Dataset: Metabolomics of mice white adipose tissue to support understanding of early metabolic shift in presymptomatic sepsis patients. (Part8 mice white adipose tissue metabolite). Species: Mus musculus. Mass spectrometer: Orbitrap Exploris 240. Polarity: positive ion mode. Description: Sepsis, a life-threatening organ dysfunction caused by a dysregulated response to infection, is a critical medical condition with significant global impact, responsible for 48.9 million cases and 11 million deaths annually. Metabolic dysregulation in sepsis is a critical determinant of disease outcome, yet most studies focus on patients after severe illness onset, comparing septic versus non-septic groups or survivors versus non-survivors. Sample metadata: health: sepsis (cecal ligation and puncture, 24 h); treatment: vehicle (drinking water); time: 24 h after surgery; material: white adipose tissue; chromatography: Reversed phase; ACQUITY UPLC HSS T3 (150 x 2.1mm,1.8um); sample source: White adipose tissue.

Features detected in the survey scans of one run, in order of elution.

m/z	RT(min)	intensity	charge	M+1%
663.393	5.96	4.8e5	-	-
436.217	5.96	4.2e5	-	-
373.281	5.96	3.9e5	1	28
354.687	5.96	2.9e5	-	-
423.224	5.96	2.6e5	-	-
419.758	5.96	2.4e5	-	-
606.662	5.96	2.1e5	-	-
442.748	5.96	2.1e5	-	-
666.360	5.96	2.0e5	-	-
361.198	5.98	1.2e6	-	-
336.203	5.98	1.1e6	-	-
735.056	5.98	9.2e5	3	117
400.233	5.98	7.3e5	3	53
537.267	5.98	6.5e5	-	-
551.795	5.98	6.0e5	-	-
831.421	5.98	5.0e5	1	37
444.293	5.98	4.6e5	-	-
717.876	5.98	4.2e5	2	49
717.626	5.98	3.2e5	2	123
495.266	5.98	2.9e5	-	-
609.324	5.98	2.4e5	-	-
853.402	5.98	2.2e5	-	-
347.192	5.98	2.0e5	-	-
471.257	5.98	2.0e5	-	-
283.126	5.99	1.1e6	-	-
436.782	5.99	8.3e5	2	53
429.242	5.99	7.9e5	-	-
648.831	5.99	5.4e5	2	87
517.305	5.99	4.9e5	-	-
670.775	5.99	4.7e5	-	-
473.573	5.99	4.6e5	3	66
197.128	5.99	3.9e5	-	-
401.287	5.99	3.1e5	-	-
610.820	5.99	2.6e5	-	-
730.859	5.99	2.2e5	2	90
165.112	5.99	2.1e5	-	-
643.361	6.00	1.1e6	2	76
225.121	6.00	1.0e6	-	-
462.238	6.00	9.9e5	1	23
451.248	6.00	9.9e5	2	49
